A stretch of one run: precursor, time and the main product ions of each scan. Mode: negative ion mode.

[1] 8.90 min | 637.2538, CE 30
85.1086 | 0.22
282.1665 | 0.18
436.4622 | 0.18
493.1383 | 0.64
561.2006 | 1.00
577.2322 | 0.74

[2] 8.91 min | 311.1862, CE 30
69.9088 | 0.46
223.2081 | 1.00
249.2680 | 0.44
289.8774 | 0.39

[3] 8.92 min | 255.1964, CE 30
87.0086 | 0.06
255.1968 | 1.00

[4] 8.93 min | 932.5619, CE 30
141.0168 | 1.00
168.1626 | 0.04
301.2162 | 0.05
819.3723 | 0.05

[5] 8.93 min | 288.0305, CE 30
59.0138 | 1.00
185.9636 | 0.05
203.9736 | 0.09
227.9738 | 0.16
228.9808 | 0.04

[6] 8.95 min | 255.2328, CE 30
116.1507 | 0.01
255.2324 | 1.00

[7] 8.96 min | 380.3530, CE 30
58.9202 | 0.61
92.0470 | 0.51
306.7747 | 0.46
380.3569 | 1.00

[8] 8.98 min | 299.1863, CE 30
59.0138 | 0.76
87.0088 | 0.71
100.9189 | 0.33
217.0038 | 0.39
281.2152 | 0.43
299.1896 | 1.00

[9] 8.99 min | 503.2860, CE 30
59.0140 | 1.00
148.1120 | 0.28
165.8526 | 0.32
352.8378 | 0.29
422.1048 | 0.29
459.3152 | 0.30

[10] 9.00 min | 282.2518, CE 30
120.0802 | 0.07
174.2145 | 0.07
184.8097 | 0.06
266.0878 | 0.08
282.2520 | 1.00

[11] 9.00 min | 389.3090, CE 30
59.0139 | 1.00
87.0090 | 0.13
87.0657 | 0.06
99.0457 | 0.06

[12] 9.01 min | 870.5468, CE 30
113.8867 | 0.10
141.0170 | 1.00
187.9309 | 0.11
314.7198 | 0.12

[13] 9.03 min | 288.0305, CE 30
59.0138 | 1.00
185.9633 | 0.05
203.9728 | 0.11
227.9738 | 0.19
228.9798 | 0.04

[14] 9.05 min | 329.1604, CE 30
59.0139 | 1.00
87.0086 | 0.36
143.0717 | 0.27
255.3157 | 0.17
329.1631 | 0.52

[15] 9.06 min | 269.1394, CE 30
251.1648 | 1.00

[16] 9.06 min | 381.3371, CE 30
56.4648 | 0.18
62.0285 | 0.15
72.1894 | 0.16
81.5913 | 0.16
96.2166 | 0.16
381.3329 | 1.00

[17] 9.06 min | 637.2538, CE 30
493.1414 | 0.64
501.9920 | 0.48
561.2003 | 1.00
577.2322 | 0.62

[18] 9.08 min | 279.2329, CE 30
87.3217 | 0.08
279.2329 | 1.00

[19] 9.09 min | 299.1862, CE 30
59.0138 | 0.73
87.0092 | 0.66
138.1196 | 0.31
210.0739 | 0.28
217.0030 | 0.45
299.1889 | 1.00

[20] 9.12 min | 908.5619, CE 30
123.3308 | 0.06
141.0168 | 1.00
142.4163 | 0.06
313.3964 | 0.06

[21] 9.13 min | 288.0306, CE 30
59.0138 | 1.00
203.9727 | 0.10
227.9725 | 0.13

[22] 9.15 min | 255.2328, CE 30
87.0086 | 0.01
255.2325 | 1.00

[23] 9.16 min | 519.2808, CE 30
59.0138 | 1.00
97.0659 | 0.51
113.0607 | 0.65
361.7476 | 0.46

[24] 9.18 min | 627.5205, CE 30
200.4571 | 1.00
205.1404 | 0.88
211.4517 | 0.84

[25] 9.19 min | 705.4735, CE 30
132.0113 | 0.63
163.9671 | 0.64
241.2203 | 0.89
257.2152 | 1.00
529.0878 | 0.67
548.3298 | 0.76
605.4099 | 0.70
697.6762 | 0.71

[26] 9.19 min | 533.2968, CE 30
58.5095 | 0.35
59.0139 | 1.00
80.6132 | 0.40
221.5184 | 0.37

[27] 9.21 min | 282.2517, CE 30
50.0277 | 0.07
55.7517 | 0.06
88.2716 | 0.06
95.3023 | 0.07
112.8021 | 0.06
141.7761 | 0.06
142.9554 | 0.07
187.3304 | 0.05
282.2516 | 1.00

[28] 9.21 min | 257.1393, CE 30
57.0346 | 0.59
58.0268 | 0.52
99.0144 | 0.47
153.0923 | 0.98
213.1513 | 0.45
257.1413 | 1.00

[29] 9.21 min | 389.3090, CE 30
59.0138 | 1.00
72.4720 | 0.06
82.8173 | 0.07
329.1604 | 0.07

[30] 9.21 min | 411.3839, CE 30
53.9405 | 0.07
81.8728 | 0.07
84.9999 | 0.07
111.1518 | 0.06
143.1694 | 0.07
365.3766 | 0.07
406.1252 | 0.06
411.3871 | 1.00

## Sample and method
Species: Caenorhabditis elegans
Mass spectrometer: Thermo Orbitrap ID-X Tribrid
Material: whole worms (day 1 adults)
Time: day 1 adult
Genotype: wild type
Method: negative mode lipidomics, C18
Medium: NGM plates with OP50, 51 mM NaCl
Sample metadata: sample source: C.Elegans tissue
Project: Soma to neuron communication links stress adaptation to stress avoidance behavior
